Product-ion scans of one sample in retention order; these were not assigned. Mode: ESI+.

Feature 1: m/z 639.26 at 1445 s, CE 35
M [4-15%]: [457.24, 474.45, 475.24, 501.21, 592.40, 594.33, 610.36, 612.14, 619.31]
S [15-50%]: [593.33, 611.25, 620.35, 622.32]
Vs [>50%]: [621.24]

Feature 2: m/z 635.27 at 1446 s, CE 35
W [<4%]: [599.22]
M [4-15%]: [454.23, 470.28, 472.29, 480.28, 498.22]
S [15-50%]: [589.28, 607.27]
Vs [>50%]: [617.25]

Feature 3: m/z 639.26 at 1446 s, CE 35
W [<4%]: [402.34, 457.26, 473.21, 484.30, 501.14, 604.24]
M [4-15%]: [458.30, 474.26, 475.30, 476.29, 502.17]
S [15-50%]: [594.16, 612.11]
Vs [>50%]: [622.17]

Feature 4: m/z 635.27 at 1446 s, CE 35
M [4-15%]: [454.35, 455.33, 471.20, 472.26, 473.25, 481.28, 498.14, 499.28, 589.22]
S [15-50%]: [590.27, 607.19, 608.20, 617.40]
Vs [>50%]: [618.30]

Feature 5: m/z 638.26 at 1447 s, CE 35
W [<4%]: [602.35]
M [4-15%]: [456.30, 472.23, 473.26, 474.28, 475.35, 482.27, 500.22, 591.20, 609.25]
S [15-50%]: [592.25, 610.20, 619.24]
Vs [>50%]: [620.18]

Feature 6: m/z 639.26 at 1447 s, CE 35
M [4-15%]: [457.17, 473.33, 475.27, 501.22, 592.41, 594.25, 610.25, 612.21]
S [15-50%]: [593.28, 611.20, 619.33, 620.38, 622.24]
Vs [>50%]: [621.21]

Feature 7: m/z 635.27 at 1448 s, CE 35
W [<4%]: [470.30, 599.30]
M [4-15%]: [454.25, 472.23, 480.30, 498.15]
S [15-50%]: [589.31, 607.22]
Vs [>50%]: [617.18]

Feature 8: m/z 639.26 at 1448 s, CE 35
W [<4%]: [474.22, 484.25, 501.29, 502.33, 593.32, 604.30]
M [4-15%]: [458.24, 475.24, 476.24, 611.57]
S [15-50%]: [594.26, 612.25]
Vs [>50%]: [622.19]

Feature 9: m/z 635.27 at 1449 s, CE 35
W [<4%]: [470.29, 481.24]
M [4-15%]: [454.25, 455.28, 471.37, 472.25, 473.31, 499.17, 589.23, 607.32]
S [15-50%]: [590.24, 608.22, 617.37]
Vs [>50%]: [618.25]

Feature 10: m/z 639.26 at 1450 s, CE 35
W [<4%]: [474.43]
M [4-15%]: [457.27, 475.29, 501.19, 592.44, 593.30, 594.22, 610.56, 611.33, 612.24, 619.23]
S [15-50%]: [620.24, 622.34]
Vs [>50%]: [621.24]

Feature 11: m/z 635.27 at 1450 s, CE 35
W [<4%]: [470.28, 599.24]
M [4-15%]: [454.28, 472.24, 480.22, 498.13]
S [15-50%]: [589.27, 607.20]
Vs [>50%]: [617.17]

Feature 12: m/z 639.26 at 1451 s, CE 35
W [<4%]: [458.18, 475.22, 484.30, 502.23, 593.41]
M [4-15%]: [476.21, 621.59]
S [15-50%]: [594.29, 612.29]
Vs [>50%]: [622.25]

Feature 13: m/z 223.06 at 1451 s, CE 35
M [4-15%]: [209.12]
Vs [>50%]: [207.10]

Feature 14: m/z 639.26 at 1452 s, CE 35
W [<4%]: [457.22, 483.18, 592.43, 594.30, 609.23, 612.26]
M [4-15%]: [475.26, 593.25, 610.39, 611.20, 619.27]
S [15-50%]: [620.45, 622.24]
Vs [>50%]: [621.27]

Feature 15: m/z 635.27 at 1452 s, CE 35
W [<4%]: [454.26, 480.32, 498.20]
M [4-15%]: [472.23, 589.27, 607.34]
Vs [>50%]: [617.26]

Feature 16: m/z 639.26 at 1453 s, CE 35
W [<4%]: [476.31]
M [4-15%]: [594.24, 612.24]
Vs [>50%]: [622.20]

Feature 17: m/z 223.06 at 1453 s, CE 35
M [4-15%]: [209.03]
Vs [>50%]: [207.12]

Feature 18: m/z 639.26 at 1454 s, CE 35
W [<4%]: [475.27, 610.34, 612.40]
M [4-15%]: [593.32, 611.29]
S [15-50%]: [619.30, 620.41, 622.31]
Vs [>50%]: [621.29]

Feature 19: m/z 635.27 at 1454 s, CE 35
W [<4%]: [472.17]
M [4-15%]: [589.36, 607.28]
Vs [>50%]: [617.28]

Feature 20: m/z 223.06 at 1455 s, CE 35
M [4-15%]: [209.00]
Vs [>50%]: [207.13]

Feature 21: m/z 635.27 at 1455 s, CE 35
W [<4%]: [589.44]
M [4-15%]: [590.27, 607.28, 608.36]
S [15-50%]: [617.39]
Vs [>50%]: [618.24]

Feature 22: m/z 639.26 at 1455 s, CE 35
M [4-15%]: [594.20]
S [15-50%]: [612.38]
Vs [>50%]: [622.22]

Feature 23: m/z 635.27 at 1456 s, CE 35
W [<4%]: [472.26]
M [4-15%]: [589.31, 607.34, 608.38]
S [15-50%]: [618.24]
Vs [>50%]: [617.27]

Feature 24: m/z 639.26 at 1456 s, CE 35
W [<4%]: [475.28]
M [4-15%]: [593.14, 610.47, 620.33]
S [15-50%]: [611.32]
Vs [>50%]: [621.28]

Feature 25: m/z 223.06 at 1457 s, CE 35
M [4-15%]: [209.02]
Vs [>50%]: [207.11]

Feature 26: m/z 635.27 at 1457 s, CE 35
M [4-15%]: [590.35, 607.30, 617.42]
S [15-50%]: [608.32]
Vs [>50%]: [618.29]

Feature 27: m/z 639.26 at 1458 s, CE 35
W [<4%]: [476.17]
M [4-15%]: [594.24]
S [15-50%]: [612.24]
Vs [>50%]: [622.22]

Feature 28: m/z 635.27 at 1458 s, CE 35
W [<4%]: [472.28, 590.46]
M [4-15%]: [589.21, 616.66]
S [15-50%]: [607.31, 608.33, 618.24]
Vs [>50%]: [617.30]

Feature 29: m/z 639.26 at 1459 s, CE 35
W [<4%]: [473.07, 483.29, 501.24]
M [4-15%]: [457.15, 475.09, 592.73, 593.36]
S [15-50%]: [610.43, 620.39]
Vs [>50%]: [611.33, 621.25]

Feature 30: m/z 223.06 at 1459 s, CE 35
M [4-15%]: [209.04]
Vs [>50%]: [207.10]

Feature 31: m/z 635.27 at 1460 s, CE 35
W [<4%]: [473.26]
M [4-15%]: [590.31]
S [15-50%]: [607.78]
Vs [>50%]: [608.38, 618.21]

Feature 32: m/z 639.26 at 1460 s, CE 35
W [<4%]: [458.30, 475.17, 502.11]
M [4-15%]: [476.23, 594.21]
Vs [>50%]: [612.25, 622.22]

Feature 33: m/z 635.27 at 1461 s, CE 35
W [<4%]: [590.31, 605.21]
M [4-15%]: [472.32, 589.32, 615.24]
S [15-50%]: [608.31, 618.23]
Vs [>50%]: [607.23, 617.15]

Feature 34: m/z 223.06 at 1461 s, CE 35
M [4-15%]: [209.10]
Vs [>50%]: [207.04]

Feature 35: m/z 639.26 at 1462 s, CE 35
W [<4%]: [473.23, 483.29, 501.17]
M [4-15%]: [457.25, 475.23, 610.46]
S [15-50%]: [593.17, 620.36]
Vs [>50%]: [611.31, 621.26]

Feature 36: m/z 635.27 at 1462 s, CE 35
W [<4%]: [473.32, 589.77]
M [4-15%]: [590.41, 607.74]
S [15-50%]: [608.43]
Vs [>50%]: [618.21]

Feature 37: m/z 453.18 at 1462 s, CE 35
W [<4%]: [181.13, 416.98]
M [4-15%]: [165.16, 183.05, 287.26]
S [15-50%]: [311.12, 323.08]
Vs [>50%]: [305.15, 313.09, 435.12]

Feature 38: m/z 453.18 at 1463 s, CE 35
M [4-15%]: [165.14, 183.22, 310.32, 314.15, 322.30, 436.18]
S [15-50%]: [304.31, 311.12, 312.33, 323.16, 434.30]
Vs [>50%]: [305.20, 313.15, 435.17]

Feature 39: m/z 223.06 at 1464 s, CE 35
M [4-15%]: [209.18]
Vs [>50%]: [207.05]

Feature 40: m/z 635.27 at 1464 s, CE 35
W [<4%]: [454.26, 480.23, 498.22, 606.69]
M [4-15%]: [472.27, 589.28]
S [15-50%]: [607.30]
Vs [>50%]: [617.23]

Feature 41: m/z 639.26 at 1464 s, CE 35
W [<4%]: [457.21, 473.04, 483.11, 501.31, 603.29]
M [4-15%]: [475.16, 593.32]
S [15-50%]: [611.13]
Vs [>50%]: [621.19]

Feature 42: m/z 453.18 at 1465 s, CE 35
W [<4%]: [165.13]
M [4-15%]: [183.12, 241.22, 304.55, 311.20, 323.10, 435.67]
S [15-50%]: [305.32, 306.23, 312.13, 313.14, 324.13]
Vs [>50%]: [314.10, 436.29]

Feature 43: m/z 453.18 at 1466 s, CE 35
W [<4%]: [287.24, 314.16]
M [4-15%]: [165.18, 183.24, 310.36, 322.37]
S [15-50%]: [304.40, 311.13, 312.26, 323.14, 434.47]
Vs [>50%]: [305.21, 313.16, 435.18]

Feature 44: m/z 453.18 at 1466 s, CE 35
W [<4%]: [166.10, 288.29]
M [4-15%]: [241.31, 311.06, 323.09]
S [15-50%]: [305.32, 306.27, 312.21, 313.24, 314.07, 324.19]
Vs [>50%]: [436.09]

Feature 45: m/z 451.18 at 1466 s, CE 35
W [<4%]: [164.15, 322.18]
M [4-15%]: [182.17, 285.24, 304.23, 311.56]
S [15-50%]: [310.04, 321.22]
Vs [>50%]: [303.17, 312.25, 433.14]

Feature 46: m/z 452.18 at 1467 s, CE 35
W [<4%]: [181.22, 416.29, 443.33]
M [4-15%]: [286.31, 303.09, 305.18, 323.13]
S [15-50%]: [310.21, 311.13, 312.09, 313.25, 322.07]
Vs [>50%]: [304.20, 434.20]

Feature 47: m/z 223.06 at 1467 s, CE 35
M [4-15%]: [209.09]
Vs [>50%]: [207.05]

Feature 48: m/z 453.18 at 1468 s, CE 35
M [4-15%]: [165.11, 183.08, 306.25, 314.16, 322.28, 436.28]
S [15-50%]: [304.35, 311.12, 312.31, 323.18, 434.23]
Vs [>50%]: [305.21, 313.12, 435.15]

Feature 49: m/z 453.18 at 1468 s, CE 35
W [<4%]: [165.16, 183.10, 241.29, 288.25, 418.14]
M [4-15%]: [311.05, 323.21, 324.25]
S [15-50%]: [305.11, 306.22, 312.14, 313.09]
Vs [>50%]: [314.17, 436.17]

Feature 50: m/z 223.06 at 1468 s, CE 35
M [4-15%]: [209.11]
Vs [>50%]: [207.10]

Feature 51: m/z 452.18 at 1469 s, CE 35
W [<4%]: [286.30, 321.31]
M [4-15%]: [182.08, 183.12, 303.41, 305.23, 323.20]
S [15-50%]: [304.22, 310.11, 311.10, 312.07, 313.14, 322.17]
Vs [>50%]: [434.10]

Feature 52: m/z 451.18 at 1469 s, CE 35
W [<4%]: [180.16, 285.18, 322.06, 415.13]
M [4-15%]: [164.12, 182.03, 304.23, 311.56, 432.57]
S [15-50%]: [310.01, 321.04]
Vs [>50%]: [303.12, 312.23, 433.17]

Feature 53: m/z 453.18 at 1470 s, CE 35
W [<4%]: [165.11, 417.00]
M [4-15%]: [183.16, 287.20, 310.29, 322.24]
S [15-50%]: [304.34, 311.18, 312.35, 323.14, 434.13]
Vs [>50%]: [305.21, 313.10, 435.18]

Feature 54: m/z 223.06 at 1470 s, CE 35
M [4-15%]: [209.03]
Vs [>50%]: [207.10]

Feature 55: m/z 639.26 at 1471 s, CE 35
W [<4%]: [401.25, 483.27, 592.67]
M [4-15%]: [457.33, 475.22, 501.06, 593.34, 610.57]
S [15-50%]: [611.28]
Vs [>50%]: [621.16]

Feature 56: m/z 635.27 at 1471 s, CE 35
W [<4%]: [398.35, 470.15]
M [4-15%]: [454.26, 472.23, 480.30, 498.28]
S [15-50%]: [589.23, 607.18]
Vs [>50%]: [617.18]

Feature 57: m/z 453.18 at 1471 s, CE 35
W [<4%]: [165.21, 166.03, 184.29, 241.30, 288.22]
M [4-15%]: [235.11, 311.11, 324.04]
S [15-50%]: [305.18, 306.15, 312.17, 313.18, 314.17]
Vs [>50%]: [436.09]

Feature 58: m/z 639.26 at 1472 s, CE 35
M [4-15%]: [457.25, 474.40, 483.22, 501.22, 592.43, 610.40, 612.22]
S [15-50%]: [475.27, 593.40, 611.33, 619.26, 622.24]
Vs [>50%]: [620.43, 621.28]

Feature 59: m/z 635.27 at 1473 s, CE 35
W [<4%]: [398.27, 444.36, 470.23, 599.28]
M [4-15%]: [454.23, 472.23, 480.31, 498.12]
S [15-50%]: [589.31, 607.22]
Vs [>50%]: [617.23]

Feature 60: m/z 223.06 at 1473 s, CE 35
M [4-15%]: [209.02]
Vs [>50%]: [207.14]

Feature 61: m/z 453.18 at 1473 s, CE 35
W [<4%]: [165.12, 287.21, 417.19]
M [4-15%]: [183.08, 304.63]
S [15-50%]: [311.14, 323.18]
Vs [>50%]: [305.28, 313.09, 435.19]

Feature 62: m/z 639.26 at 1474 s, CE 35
W [<4%]: [458.27, 475.16, 484.18, 502.30]
M [4-15%]: [476.24, 593.75, 594.36, 611.70]
S [15-50%]: [612.31]
Vs [>50%]: [622.16]

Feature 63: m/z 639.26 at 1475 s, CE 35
W [<4%]: [457.25, 501.22, 592.43, 594.31]
M [4-15%]: [474.47, 475.23, 593.33, 610.36, 611.26, 612.29, 619.28]
S [15-50%]: [620.44, 622.23]
Vs [>50%]: [621.27]

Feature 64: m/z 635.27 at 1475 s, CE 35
W [<4%]: [470.08]
M [4-15%]: [454.24, 472.21, 480.20, 498.23, 589.23]
S [15-50%]: [607.23]
Vs [>50%]: [617.19]

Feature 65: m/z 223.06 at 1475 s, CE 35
M [4-15%]: [209.06]
Vs [>50%]: [207.05]

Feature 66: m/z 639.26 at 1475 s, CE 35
W [<4%]: [458.24, 475.26]
M [4-15%]: [476.18, 594.36, 612.17]
Vs [>50%]: [622.18]

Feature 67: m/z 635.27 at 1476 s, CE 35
W [<4%]: [455.27, 499.21, 589.53]
M [4-15%]: [472.26, 473.29, 590.28, 607.41, 608.24]
S [15-50%]: [617.37]
Vs [>50%]: [618.26]

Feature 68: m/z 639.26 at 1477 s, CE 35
W [<4%]: [592.41, 594.26, 610.48]
M [4-15%]: [475.31, 593.28, 611.27]
S [15-50%]: [619.42, 620.49, 622.27]
Vs [>50%]: [621.28]

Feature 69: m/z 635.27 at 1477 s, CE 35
W [<4%]: [454.27, 480.19]
M [4-15%]: [472.29, 589.27, 607.24]
Vs [>50%]: [617.21]

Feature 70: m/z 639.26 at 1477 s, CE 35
W [<4%]: [476.31]
M [4-15%]: [594.36, 612.36]
Vs [>50%]: [622.17]

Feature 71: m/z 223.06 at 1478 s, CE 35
M [4-15%]: [208.99]
Vs [>50%]: [207.09]

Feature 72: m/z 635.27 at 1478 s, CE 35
W [<4%]: [472.25, 473.28, 481.21]
M [4-15%]: [590.28, 608.26]
S [15-50%]: [617.42]
Vs [>50%]: [618.26]

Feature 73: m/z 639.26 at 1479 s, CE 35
W [<4%]: [475.22, 594.34]
M [4-15%]: [593.32, 611.27]
S [15-50%]: [619.37, 622.26]
Vs [>50%]: [620.53, 621.25]

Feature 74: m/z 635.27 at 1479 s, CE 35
W [<4%]: [472.21]
M [4-15%]: [589.32, 607.27]
Vs [>50%]: [617.23]

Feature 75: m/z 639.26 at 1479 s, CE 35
W [<4%]: [476.23]
M [4-15%]: [594.28, 612.28]
Vs [>50%]: [622.21]

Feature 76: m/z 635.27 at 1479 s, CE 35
W [<4%]: [473.27]
M [4-15%]: [590.27, 608.31, 617.42]
Vs [>50%]: [618.30]

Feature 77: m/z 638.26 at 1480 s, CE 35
W [<4%]: [474.18, 609.26]
M [4-15%]: [592.38, 610.25]
S [15-50%]: [619.24]
Vs [>50%]: [620.27]

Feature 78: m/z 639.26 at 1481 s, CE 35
W [<4%]: [483.20, 501.21, 592.36, 594.29, 610.35, 612.17]
M [4-15%]: [475.27, 593.33, 611.24]
S [15-50%]: [619.20, 622.24]
Vs [>50%]: [620.41, 621.27]

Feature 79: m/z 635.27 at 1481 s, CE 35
W [<4%]: [472.26, 480.21]
M [4-15%]: [589.30, 607.23]
Vs [>50%]: [617.24]

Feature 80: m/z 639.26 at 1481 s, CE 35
W [<4%]: [458.21]
M [4-15%]: [476.19, 594.29, 612.31]
Vs [>50%]: [622.19]

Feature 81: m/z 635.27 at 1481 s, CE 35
W [<4%]: [472.38, 473.30, 481.23, 589.44, 607.31]
M [4-15%]: [590.35, 608.38]
S [15-50%]: [617.45]
Vs [>50%]: [618.24]

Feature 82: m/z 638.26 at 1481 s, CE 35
W [<4%]: [456.29, 482.28, 591.44]
M [4-15%]: [474.27, 592.33, 609.21, 610.27]
S [15-50%]: [619.44]
Vs [>50%]: [620.25]

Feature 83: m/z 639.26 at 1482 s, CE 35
W [<4%]: [457.26, 474.24, 609.36]
M [4-15%]: [475.23, 483.16, 593.30, 594.21, 610.37, 612.33]
S [15-50%]: [611.22, 619.24, 622.22]
Vs [>50%]: [620.45, 621.28]

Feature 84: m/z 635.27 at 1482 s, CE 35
W [<4%]: [454.25, 480.17, 498.26]
M [4-15%]: [472.29, 589.31, 607.27]
Vs [>50%]: [617.26]

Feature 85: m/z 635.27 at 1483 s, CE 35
W [<4%]: [455.28, 472.26, 481.33, 589.56, 607.35]
M [4-15%]: [473.24, 590.29, 608.33]
Vs [>50%]: [618.10]

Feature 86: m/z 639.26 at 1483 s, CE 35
W [<4%]: [458.30, 475.32, 484.34, 604.22]
M [4-15%]: [476.24]
S [15-50%]: [594.34, 612.14]
Vs [>50%]: [622.18]

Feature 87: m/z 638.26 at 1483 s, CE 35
W [<4%]: [472.25, 473.29, 475.31, 500.08, 602.23]
M [4-15%]: [456.30, 474.25, 482.23, 591.43, 609.44]
S [15-50%]: [592.31, 610.34]
Vs [>50%]: [619.45, 620.25]

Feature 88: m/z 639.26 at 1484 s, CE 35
M [4-15%]: [457.24, 474.40, 475.29, 483.21, 592.39, 594.30, 610.25, 612.33]
S [15-50%]: [593.32, 611.23, 619.20, 622.19]
Vs [>50%]: [620.43, 621.27]

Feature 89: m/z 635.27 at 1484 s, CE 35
W [<4%]: [398.31, 454.24, 498.16]
M [4-15%]: [472.27, 480.26, 589.27]
S [15-50%]: [607.29]
Vs [>50%]: [617.25]

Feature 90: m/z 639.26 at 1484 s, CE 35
W [<4%]: [402.23, 474.24, 475.32, 484.23, 604.28, 611.40]
M [4-15%]: [458.20, 476.20]
S [15-50%]: [594.19, 612.19]
Vs [>50%]: [622.15]

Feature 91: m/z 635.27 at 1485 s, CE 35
W [<4%]: [454.32, 455.30, 471.42, 480.40, 481.25, 600.26]
M [4-15%]: [472.36, 473.23, 589.39, 607.40]
S [15-50%]: [590.32, 608.36, 617.24]
Vs [>50%]: [618.20]

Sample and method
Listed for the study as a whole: Physcomitrium patens, blank sample
MS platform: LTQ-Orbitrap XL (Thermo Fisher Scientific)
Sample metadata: treatment: 15N treatment; tissue: gametophore; strain: Gransden; organism: Physcomitrium patens
Dataset: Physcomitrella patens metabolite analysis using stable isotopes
